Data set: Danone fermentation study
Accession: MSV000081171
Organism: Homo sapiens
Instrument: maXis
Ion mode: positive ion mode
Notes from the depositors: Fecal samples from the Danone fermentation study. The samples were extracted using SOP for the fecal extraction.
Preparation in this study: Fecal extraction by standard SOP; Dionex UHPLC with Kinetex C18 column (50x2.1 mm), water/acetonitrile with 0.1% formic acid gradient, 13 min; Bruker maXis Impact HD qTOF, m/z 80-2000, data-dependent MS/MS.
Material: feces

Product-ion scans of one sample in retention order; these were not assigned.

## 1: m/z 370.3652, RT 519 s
mz, Rel. Int.
370.365, 100
368.422, 50
336.347, 10
218.177, 9
85.101, 9
135.103, 8
294.324, 8
368.332, 7
195.095, 7
180.080, 7
329.853, 7
352.350, 6
353.367, 6
368.225, 6

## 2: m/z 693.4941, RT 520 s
mz, Rel. Int.
693.497, 100
691.470, 39
690.461, 18
690.974, 13
87.045, 12
101.070, 9
283.278, 7
387.217, 5
418.341, 5
125.130, 5
175.131, 5
287.095, 5
262.193, 4
267.264, 4

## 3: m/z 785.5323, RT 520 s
mz, Rel. Int.
785.537, 100
783.555, 16
776.057, 15
783.052, 14
117.093, 14
621.422, 12
175.134, 11
782.597, 11
679.459, 11
337.105, 9
447.290, 9
389.251, 9
505.340, 9
157.121, 9

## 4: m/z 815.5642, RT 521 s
mz, Rel. Int.
815.563, 100
813.583, 20
117.092, 19
813.078, 17
175.134, 11
525.351, 8
679.465, 8
264.266, 8
273.190, 8
87.041, 7
157.119, 7
81.030, 7
233.179, 6
795.536, 6

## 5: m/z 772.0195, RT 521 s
mz, Rel. Int.
772.019, 100
770.514, 26
769.538, 24
770.041, 18
748.516, 14
117.090, 13
115.077, 12
749.003, 12
447.296, 10
621.409, 9
272.190, 9
337.101, 8
101.098, 8
720.000, 8

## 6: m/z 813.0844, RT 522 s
mz, Rel. Int.
813.087, 100
809.479, 66
175.130, 45
810.469, 36
117.089, 35
810.612, 31
81.031, 26
811.583, 24
389.249, 23
267.177, 22
795.560, 22
467.315, 20
447.289, 19
505.337, 19

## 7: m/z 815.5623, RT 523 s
mz, Rel. Int.
815.562, 100
813.589, 26
813.081, 19
117.091, 7
233.174, 4
175.134, 4
99.079, 3
563.369, 3
805.075, 3
186.125, 3
273.187, 2
679.461, 2
447.293, 2
331.230, 2

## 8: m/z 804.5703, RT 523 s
mz, Rel. Int.
117.091, 100
355.028, 67
175.132, 59
215.150, 58
302.209, 58
273.188, 57
87.043, 48
244.167, 43
157.105, 37
309.022, 37
447.295, 37
621.415, 36
115.074, 34
505.338, 31

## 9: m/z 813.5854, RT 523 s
mz, Rel. Int.
813.584, 100
117.092, 51
175.133, 21
810.590, 19
737.497, 17
81.032, 14
505.346, 14
679.459, 13
244.164, 12
233.175, 11
447.294, 11
795.540, 11
355.032, 10
186.120, 10

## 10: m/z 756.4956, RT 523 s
mz, Rel. Int.
756.493, 100
754.016, 27
754.519, 22
87.043, 15
337.103, 14
117.090, 6
200.122, 5
184.070, 5
338.106, 5
81.031, 5
258.165, 4
175.136, 4
186.128, 4
203.130, 4

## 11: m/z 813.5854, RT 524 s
mz, Rel. Int.
813.586, 100
117.090, 42
175.134, 29
244.165, 20
679.453, 19
563.374, 18
621.422, 16
447.297, 15
811.115, 15
115.074, 15
505.332, 14
804.570, 14
795.540, 13
355.027, 12

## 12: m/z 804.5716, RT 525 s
mz, Rel. Int.
117.091, 100
244.167, 62
175.132, 53
273.188, 45
186.123, 41
233.174, 36
215.146, 30
302.206, 26
99.080, 22
389.253, 22
505.335, 22
101.095, 19
302.708, 16
115.073, 16

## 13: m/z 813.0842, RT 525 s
mz, Rel. Int.
813.084, 100
117.091, 43
621.419, 23
563.377, 23
447.292, 22
795.556, 18
811.110, 17
389.249, 17
175.134, 16
505.333, 15
302.205, 14
115.076, 13
810.584, 13
679.469, 12

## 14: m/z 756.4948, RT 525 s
mz, Rel. Int.
756.496, 100
754.016, 36
754.513, 26
87.044, 20
337.106, 9
733.492, 6
200.119, 5
184.073, 4
734.498, 3
203.132, 3
88.045, 3
233.175, 3
316.205, 2
175.137, 2

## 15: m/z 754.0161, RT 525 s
mz, Rel. Int.
754.016, 100
87.044, 60
751.554, 33
752.037, 25
337.108, 20
733.487, 19
200.119, 15
117.088, 14
733.990, 12
203.127, 12
365.136, 12
734.500, 11
750.517, 9
287.179, 9

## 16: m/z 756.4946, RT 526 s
mz, Rel. Int.
756.494, 100
754.519, 42
754.017, 35
87.044, 14
733.487, 6
337.107, 5
258.165, 4
200.123, 4
733.998, 3
203.125, 3
704.473, 2
184.071, 2
753.566, 2
81.031, 2

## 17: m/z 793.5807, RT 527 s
mz, Rel. Int.
117.090, 100
175.132, 85
233.174, 71
291.217, 41
262.194, 36
99.079, 32
108.084, 30
204.156, 24
115.075, 23
195.151, 23
791.555, 18
101.096, 15
137.109, 14
157.122, 14

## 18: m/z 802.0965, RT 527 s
mz, Rel. Int.
117.090, 100
175.132, 94
215.146, 85
273.188, 69
244.167, 66
186.125, 66
505.338, 56
447.293, 48
563.381, 44
389.253, 43
302.206, 42
233.175, 40
679.468, 32
157.120, 31

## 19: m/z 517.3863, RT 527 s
mz, Rel. Int.
517.387, 100
233.115, 36
515.358, 12
235.127, 7
234.118, 3
195.134, 3
177.128, 1
196.140, 1
280.248, 1
443.364, 1
99.080, 1
211.133, 1
455.477, 1
142.119, 1

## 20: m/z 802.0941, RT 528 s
mz, Rel. Int.
117.091, 100
175.132, 71
244.167, 65
233.173, 55
302.206, 46
186.123, 43
505.337, 41
447.293, 39
389.254, 39
273.187, 39
99.080, 37
215.146, 36
563.375, 33
679.459, 32

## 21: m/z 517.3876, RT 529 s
mz, Rel. Int.
517.386, 100
233.114, 47
235.130, 32
515.354, 21
234.120, 8
195.140, 3
431.522, 3
514.454, 3
479.408, 2
121.106, 2
177.124, 2
393.256, 2
514.322, 2
90.970, 2

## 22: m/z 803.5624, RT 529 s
mz, Rel. Int.
117.091, 100
175.133, 62
186.124, 54
244.165, 52
273.186, 52
233.175, 51
215.146, 49
800.538, 41
447.294, 40
563.379, 38
302.208, 32
115.076, 31
801.552, 30
101.096, 30

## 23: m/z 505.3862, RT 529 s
mz, Rel. Int.
505.386, 100
503.284, 22
503.330, 4
337.108, 3
457.277, 2
503.143, 2
503.452, 2
115.074, 2
185.122, 2
281.133, 2
502.437, 2
205.160, 2
75.985, 2
243.214, 2

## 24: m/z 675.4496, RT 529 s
mz, Rel. Int.
365.135, 100
675.450, 98
673.472, 53
337.104, 35
357.283, 17
235.164, 16
672.957, 15
157.122, 12
99.080, 10
417.214, 10
366.154, 9
672.506, 8
299.260, 7
673.375, 6

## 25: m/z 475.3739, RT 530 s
mz, Rel. Int.
475.375, 100
473.352, 54
473.307, 40
191.101, 36
472.321, 17
427.308, 14
365.168, 14
307.113, 13
337.109, 13
210.116, 11
421.233, 11
140.956, 10
309.111, 9
350.131, 9

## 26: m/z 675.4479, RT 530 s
mz, Rel. Int.
365.135, 100
675.457, 72
337.105, 71
673.469, 48
366.139, 29
672.966, 15
206.137, 10
672.443, 9
157.123, 8
99.080, 8
338.105, 8
631.404, 8
357.281, 7
673.542, 7

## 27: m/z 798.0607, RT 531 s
mz, Rel. Int.
117.090, 100
798.065, 96
795.558, 67
115.075, 64
175.130, 59
777.529, 50
679.464, 47
745.183, 44
195.150, 43
794.527, 41
233.169, 39
291.213, 37
99.083, 36
108.086, 32

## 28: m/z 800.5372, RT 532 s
mz, Rel. Int.
800.538, 100
175.135, 20
798.049, 20
117.092, 18
798.567, 18
563.378, 13
115.073, 12
233.172, 11
365.134, 11
186.125, 10
621.420, 9
331.230, 9
87.041, 9
244.166, 9

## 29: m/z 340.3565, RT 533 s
mz, Rel. Int.
340.357, 100
338.109, 31
163.077, 4
338.347, 4
195.170, 1
102.091, 1
144.136, 1
88.078, 1
287.170, 1
128.117, 1
151.152, 1
83.080, 1
81.072, 1
284.699, 1

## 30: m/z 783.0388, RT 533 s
mz, Rel. Int.
87.044, 100
783.037, 80
763.010, 27
781.062, 25
733.490, 19
200.121, 17
779.586, 16
780.561, 15
780.498, 15
762.500, 15
175.137, 12
203.123, 11
533.329, 10
733.993, 10

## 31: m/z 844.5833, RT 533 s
mz, Rel. Int.
844.585, 100
842.607, 23
842.102, 21
841.577, 11
233.175, 5
81.030, 5
684.645, 4
365.131, 4
175.134, 3
117.092, 3
842.520, 3
505.330, 3
685.652, 3
389.249, 2

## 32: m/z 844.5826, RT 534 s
mz, Rel. Int.
844.582, 100
842.105, 20
842.607, 18
841.576, 6
117.091, 5
175.132, 5
531.364, 4
233.173, 4
841.239, 4
841.916, 3
215.143, 3
99.078, 2
157.123, 2
273.187, 2

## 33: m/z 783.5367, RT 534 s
mz, Rel. Int.
783.540, 100
87.044, 78
781.056, 18
780.563, 17
762.508, 17
781.586, 14
203.126, 12
117.093, 11
617.453, 10
200.119, 10
780.005, 9
81.032, 8
763.021, 8
261.172, 8

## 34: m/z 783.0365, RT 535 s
mz, Rel. Int.
783.037, 100
87.044, 75
780.559, 28
762.509, 24
203.128, 22
115.076, 16
763.012, 15
779.513, 14
781.511, 11
763.516, 10
765.498, 9
229.145, 9
241.105, 8
733.989, 8

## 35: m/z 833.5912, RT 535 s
mz, Rel. Int.
117.090, 100
175.133, 61
215.142, 60
233.177, 59
244.167, 52
679.458, 33
81.030, 32
563.375, 31
302.205, 28
273.186, 27
234.176, 26
331.231, 24
505.335, 23
360.248, 22

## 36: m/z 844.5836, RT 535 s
mz, Rel. Int.
844.583, 100
842.608, 21
842.106, 19
117.091, 4
841.590, 2
175.131, 2
233.171, 2
505.338, 2
621.420, 2
679.457, 1
215.146, 1
99.080, 1
680.458, 1
834.090, 1

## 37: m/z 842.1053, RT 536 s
mz, Rel. Int.
842.104, 100
563.380, 32
175.132, 27
117.091, 23
737.508, 23
839.628, 21
679.459, 20
389.248, 19
621.423, 19
447.292, 18
839.567, 18
505.339, 16
186.124, 14
99.082, 13

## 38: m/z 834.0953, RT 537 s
mz, Rel. Int.
117.091, 100
175.133, 78
244.165, 66
215.145, 61
233.175, 56
186.124, 51
273.186, 46
302.208, 45
99.080, 44
101.096, 41
505.334, 34
389.256, 33
621.418, 31
679.458, 30

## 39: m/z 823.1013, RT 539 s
mz, Rel. Int.
117.091, 100
175.133, 100
233.175, 97
108.086, 45
291.218, 45
166.126, 43
87.045, 37
99.079, 34
262.198, 34
115.075, 31
820.565, 29
157.120, 28
349.260, 27
101.095, 24

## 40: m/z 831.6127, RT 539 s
mz, Rel. Int.
117.091, 100
829.558, 66
679.461, 55
215.147, 54
302.209, 52
447.292, 47
830.058, 46
273.187, 46
563.377, 45
505.340, 43
244.165, 42
175.133, 40
795.547, 37
233.172, 36

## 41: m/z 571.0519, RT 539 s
mz, Rel. Int.
571.052, 100
283.279, 9
567.568, 9
284.284, 8
568.565, 7
311.311, 6
312.310, 6
81.032, 5
389.249, 5
447.299, 5
282.283, 5
302.198, 4
545.380, 4
244.168, 4

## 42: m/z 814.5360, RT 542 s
mz, Rel. Int.
814.537, 100
812.560, 35
812.055, 34
87.044, 22
791.532, 12
229.143, 8
812.636, 5
175.133, 5
475.292, 4
792.038, 4
811.578, 3
200.125, 3
117.091, 3
763.014, 3

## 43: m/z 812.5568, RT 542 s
mz, Rel. Int.
87.044, 100
809.586, 49
791.534, 36
117.090, 31
810.089, 31
792.035, 30
88.047, 19
650.652, 18
200.120, 17
409.268, 15
810.576, 14
203.130, 13
175.130, 12
337.106, 12

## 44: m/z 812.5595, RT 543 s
mz, Rel. Int.
812.561, 100
87.044, 99
791.535, 51
792.548, 25
792.035, 24
809.573, 24
810.586, 23
810.081, 22
115.074, 17
117.092, 17
203.126, 17
175.131, 16
447.298, 14
762.518, 13

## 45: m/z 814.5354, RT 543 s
mz, Rel. Int.
814.536, 100
812.560, 32
812.060, 25
87.044, 20
791.532, 7
792.034, 6
203.128, 6
200.119, 5
792.529, 3
811.594, 3
175.129, 3
525.344, 3
99.079, 2
533.347, 2

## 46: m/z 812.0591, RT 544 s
mz, Rel. Int.
812.057, 100
87.044, 54
792.032, 17
809.593, 17
791.530, 16
117.090, 16
810.090, 14
203.125, 13
792.538, 10
145.085, 10
81.031, 9
175.133, 9
99.079, 9
88.048, 8

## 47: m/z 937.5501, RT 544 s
mz, Rel. Int.
937.551, 100
935.548, 22
807.417, 17
881.483, 9
933.653, 8
751.346, 7
337.101, 5
808.414, 5
619.448, 5
695.301, 5
879.492, 4
733.414, 4
495.324, 4
396.353, 4

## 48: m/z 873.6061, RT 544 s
mz, Rel. Int.
873.606, 100
871.632, 17
871.136, 15
447.297, 7
870.607, 6
117.090, 6
505.330, 3
233.178, 3
365.138, 3
87.042, 3
737.495, 3
680.476, 3
389.256, 3
604.419, 2

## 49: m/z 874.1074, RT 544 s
mz, Rel. Int.
874.105, 100
871.628, 21
871.127, 20
872.607, 10
872.130, 10
175.133, 7
870.613, 4
186.120, 3
117.091, 3
233.174, 3
302.201, 3
99.084, 3
273.191, 2
869.602, 2

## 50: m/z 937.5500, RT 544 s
mz, Rel. Int.
937.548, 100
935.533, 28
807.412, 7
751.354, 7
881.492, 7
934.668, 6
882.480, 5
395.020, 5
87.046, 4
933.647, 4
933.686, 4
855.572, 4
808.418, 4
933.728, 3

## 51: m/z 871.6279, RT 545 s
mz, Rel. Int.
871.627, 100
117.089, 30
869.643, 29
505.351, 24
118.092, 20
868.568, 20
447.292, 19
868.658, 17
869.574, 17
175.137, 16
234.181, 16
563.396, 16
869.140, 15
302.724, 15

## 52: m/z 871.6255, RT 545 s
mz, Rel. Int.
871.632, 100
175.134, 25
117.090, 22
115.076, 17
869.616, 17
868.638, 16
737.498, 14
621.429, 14
853.587, 12
679.456, 12
244.171, 12
870.123, 12
505.333, 11
447.293, 11

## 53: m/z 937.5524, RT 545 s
mz, Rel. Int.
937.551, 100
935.532, 12
807.404, 11
808.412, 10
317.171, 7
934.686, 6
881.504, 6
780.428, 6
935.632, 5
621.216, 5
851.583, 5
678.275, 4
751.343, 4
577.430, 4

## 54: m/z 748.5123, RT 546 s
mz, Rel. Int.
748.517, 100
745.187, 30
746.541, 26
745.508, 19
117.091, 18
746.036, 14
175.133, 12
87.046, 12
215.146, 12
166.132, 12
233.175, 10
99.080, 8
744.836, 7
746.176, 7

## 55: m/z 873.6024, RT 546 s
mz, Rel. Int.
873.604, 100
871.628, 21
871.124, 21
175.133, 4
447.298, 3
737.502, 2
870.644, 2
870.595, 2
117.091, 2
389.250, 2
81.030, 2
244.167, 2
679.464, 2
157.102, 2

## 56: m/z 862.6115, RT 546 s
mz, Rel. Int.
175.131, 100
117.090, 86
273.186, 70
215.146, 61
244.164, 53
302.206, 40
99.080, 38
621.416, 38
291.214, 37
563.374, 36
101.095, 33
186.124, 29
505.337, 26
331.221, 24

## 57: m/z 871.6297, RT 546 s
mz, Rel. Int.
871.628, 100
870.124, 27
175.130, 26
869.645, 25
563.376, 22
117.092, 21
679.455, 18
868.658, 18
621.420, 17
869.158, 17
87.042, 16
447.294, 15
737.494, 15
186.125, 15

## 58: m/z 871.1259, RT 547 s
mz, Rel. Int.
871.125, 100
563.378, 37
175.131, 30
621.423, 22
117.089, 21
505.338, 20
447.292, 19
868.655, 16
679.465, 15
737.490, 14
331.207, 13
233.171, 13
869.158, 13
244.170, 11

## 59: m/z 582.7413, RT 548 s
mz, Rel. Int.
117.092, 100
380.252, 55
99.078, 51
81.032, 50
248.162, 45
247.832, 45
87.044, 44
273.187, 44
563.374, 43
186.120, 40
409.264, 40
387.239, 39
505.332, 37
244.161, 36

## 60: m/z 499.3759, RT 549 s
mz, Rel. Int.
499.375, 100
215.105, 16
496.568, 13
87.043, 9
435.319, 8
366.283, 6
297.112, 6
233.174, 6
496.408, 6
207.211, 5
156.135, 5
235.178, 5
242.294, 5
158.054, 5

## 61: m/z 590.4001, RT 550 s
mz, Rel. Int.
590.404, 100
587.546, 56
588.555, 34
587.464, 9
81.031, 7
117.090, 6
244.165, 5
438.286, 4
467.292, 4
587.405, 4
310.311, 4
331.207, 4
525.347, 3
380.747, 3

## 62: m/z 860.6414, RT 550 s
mz, Rel. Int.
117.090, 100
175.134, 77
244.166, 72
859.084, 61
273.187, 60
215.145, 59
621.418, 59
858.581, 58
447.293, 54
331.226, 53
505.336, 53
302.207, 52
99.080, 47
563.375, 45

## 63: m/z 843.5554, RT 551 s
mz, Rel. Int.
843.557, 100
841.076, 39
841.581, 37
87.043, 12
821.055, 7
841.233, 6
117.090, 6
203.128, 6
841.916, 5
839.927, 4
840.620, 4
258.165, 4
839.612, 3
821.546, 3

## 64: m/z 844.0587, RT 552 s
mz, Rel. Int.
844.061, 100
841.581, 46
841.081, 43
87.044, 20
842.086, 18
820.559, 7
821.551, 6
200.119, 6
841.233, 5
841.916, 4
821.064, 4
203.127, 4
841.659, 4
842.261, 3

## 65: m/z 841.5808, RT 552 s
mz, Rel. Int.
841.582, 100
87.044, 62
838.604, 25
820.553, 23
821.052, 14
839.607, 14
821.553, 12
839.917, 11
839.108, 10
203.125, 8
81.031, 8
233.178, 7
337.100, 6
229.147, 6

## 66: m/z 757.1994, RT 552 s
mz, Rel. Int.
87.043, 100
233.176, 89
447.292, 79
175.131, 77
99.079, 69
467.311, 68
325.221, 66
389.249, 60
737.502, 57
679.460, 56
505.335, 56
117.090, 55
101.096, 54
753.523, 51

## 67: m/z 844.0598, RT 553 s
mz, Rel. Int.
844.061, 100
841.583, 50
841.081, 41
842.091, 22
87.044, 13
820.549, 8
821.060, 6
841.923, 6
117.092, 5
841.682, 4
200.119, 4
258.164, 4
840.901, 4
842.253, 3

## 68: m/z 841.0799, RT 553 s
mz, Rel. Int.
841.077, 100
87.044, 56
839.103, 28
821.056, 26
820.561, 23
821.565, 15
838.598, 15
203.129, 14
839.237, 11
233.176, 10
417.250, 10
117.091, 9
837.574, 8
157.123, 7

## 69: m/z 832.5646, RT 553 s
mz, Rel. Int.
87.043, 100
117.091, 24
203.128, 22
200.119, 16
175.134, 15
233.174, 14
115.077, 13
81.031, 12
287.185, 11
229.142, 10
319.208, 9
258.166, 8
291.225, 7
829.639, 7

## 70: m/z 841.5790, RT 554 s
mz, Rel. Int.
841.581, 100
87.044, 56
820.552, 37
839.105, 22
821.556, 17
838.581, 16
821.054, 14
81.031, 13
839.595, 11
175.132, 10
233.174, 10
649.422, 10
157.120, 9
839.910, 9

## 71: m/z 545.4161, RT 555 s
mz, Rel. Int.
545.413, 100
233.114, 44
234.114, 18
261.142, 17
177.847, 8
303.186, 5
534.349, 5
543.398, 5
195.118, 5
345.240, 5
141.122, 4
213.125, 4
228.031, 4
262.149, 4

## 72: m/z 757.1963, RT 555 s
mz, Rel. Int.
117.091, 100
175.132, 73
99.080, 67
233.174, 57
467.312, 49
438.291, 47
563.376, 43
87.045, 41
755.554, 40
157.119, 38
331.215, 38
267.176, 30
496.326, 30
505.337, 29

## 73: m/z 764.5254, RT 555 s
mz, Rel. Int.
764.528, 100
763.015, 26
762.524, 25
157.122, 11
762.196, 10
762.868, 9
101.070, 9
117.090, 8
233.175, 8
761.586, 7
267.180, 7
447.294, 7
761.851, 6
563.368, 6

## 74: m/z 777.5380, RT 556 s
mz, Rel. Int.
777.531, 100
775.555, 31
99.080, 12
775.050, 11
175.133, 10
774.550, 8
773.583, 8
117.091, 8
173.116, 6
235.161, 6
189.112, 5
293.701, 5
157.104, 5
272.182, 5

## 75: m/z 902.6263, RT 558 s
mz, Rel. Int.
902.625, 100
900.652, 20
900.147, 18
899.670, 4
621.424, 3
117.092, 3
389.249, 2
795.540, 2
679.459, 2
898.670, 2
563.369, 2
853.585, 2
99.079, 1
233.175, 1

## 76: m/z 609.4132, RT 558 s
mz, Rel. Int.
609.413, 100
81.033, 10
606.438, 7
247.834, 7
244.160, 6
117.089, 6
267.182, 5
606.487, 5
233.176, 5
389.262, 4
175.135, 4
295.204, 4
157.111, 4
305.875, 4

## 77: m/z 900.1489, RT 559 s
mz, Rel. Int.
900.148, 100
897.684, 21
737.494, 19
898.179, 18
679.459, 17
795.541, 17
389.254, 15
117.089, 14
157.125, 13
175.131, 12
563.380, 11
313.198, 11
621.393, 10
115.077, 10

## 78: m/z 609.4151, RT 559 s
mz, Rel. Int.
609.413, 100
325.218, 8
186.122, 5
409.271, 4
606.454, 4
380.233, 4
561.371, 4
117.088, 4
447.292, 4
544.386, 4
505.336, 3
81.030, 3
607.482, 3
157.103, 3

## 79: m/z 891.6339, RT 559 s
mz, Rel. Int.
117.090, 100
215.145, 66
175.133, 55
244.165, 54
273.188, 53
233.175, 41
99.081, 35
186.123, 35
889.660, 35
888.102, 34
302.209, 28
679.464, 28
101.096, 27
157.122, 26

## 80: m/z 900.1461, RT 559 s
mz, Rel. Int.
900.148, 100
117.091, 30
897.661, 26
679.457, 25
737.500, 23
898.162, 22
505.337, 20
563.381, 19
389.251, 19
175.133, 19
853.579, 18
795.544, 18
621.416, 16
447.289, 15

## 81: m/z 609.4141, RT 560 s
mz, Rel. Int.
609.412, 100
81.030, 7
175.133, 5
389.252, 4
233.178, 4
331.229, 4
186.124, 4
525.350, 4
117.091, 4
467.309, 3
564.372, 3
583.406, 3
496.330, 3
115.077, 3

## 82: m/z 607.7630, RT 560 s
mz, Rel. Int.
605.448, 100
267.173, 88
604.402, 71
389.253, 70
325.221, 69
228.814, 64
117.090, 60
505.337, 60
604.458, 60
409.263, 56
99.078, 56
81.032, 53
186.123, 52
87.045, 48

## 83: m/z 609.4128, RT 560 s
mz, Rel. Int.
609.414, 100
447.298, 5
244.169, 5
389.246, 5
117.091, 5
505.334, 4
563.366, 4
496.327, 4
247.834, 4
607.513, 4
186.131, 4
157.121, 4
302.206, 3
467.314, 3

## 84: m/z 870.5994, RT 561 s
mz, Rel. Int.
870.606, 100
87.043, 66
710.667, 35
849.572, 35
850.085, 23
867.617, 21
850.585, 19
868.627, 19
117.090, 18
868.125, 16
203.125, 16
692.653, 14
711.668, 13
207.126, 12

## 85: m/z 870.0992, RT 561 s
mz, Rel. Int.
870.098, 100
87.044, 58
850.077, 28
849.573, 24
692.661, 24
710.665, 18
203.128, 16
867.601, 16
868.132, 16
280.269, 12
865.579, 11
207.121, 10
316.207, 10
262.253, 10

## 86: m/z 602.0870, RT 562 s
mz, Rel. Int.
244.168, 100
247.831, 98
447.292, 87
467.311, 87
267.178, 74
117.091, 68
233.176, 67
331.217, 67
380.244, 65
99.080, 60
81.030, 58
157.101, 58
438.286, 56
599.433, 55

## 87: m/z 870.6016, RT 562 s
mz, Rel. Int.
870.602, 100
87.044, 93
867.625, 39
850.072, 37
849.571, 36
850.564, 25
710.669, 22
868.125, 22
868.633, 20
258.161, 16
81.030, 15
821.049, 14
207.127, 13
280.262, 13

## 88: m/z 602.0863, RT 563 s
mz, Rel. Int.
505.331, 100
447.289, 100
302.203, 91
117.089, 80
409.268, 78
380.248, 70
175.132, 68
496.831, 68
215.144, 67
267.179, 67
81.031, 65
599.473, 61
380.748, 60
273.188, 60

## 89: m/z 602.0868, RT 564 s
mz, Rel. Int.
117.091, 100
81.032, 58
247.828, 56
563.374, 53
215.146, 52
447.289, 48
438.292, 46
429.286, 43
409.270, 37
273.189, 37
267.174, 36
380.244, 36
302.204, 35
175.132, 31

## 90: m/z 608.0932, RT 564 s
mz, Rel. Int.
247.830, 100
409.269, 99
505.332, 98
267.176, 88
117.091, 87
447.283, 87
186.122, 80
175.132, 72
244.171, 64
606.481, 60
99.079, 57
389.260, 56
371.239, 54
605.407, 54

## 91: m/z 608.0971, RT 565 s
mz, Rel. Int.
117.091, 100
186.122, 91
215.144, 91
157.124, 79
563.377, 79
505.335, 77
447.298, 75
247.827, 71
99.078, 55
302.205, 55
81.033, 50
248.165, 47
331.206, 45
605.468, 45
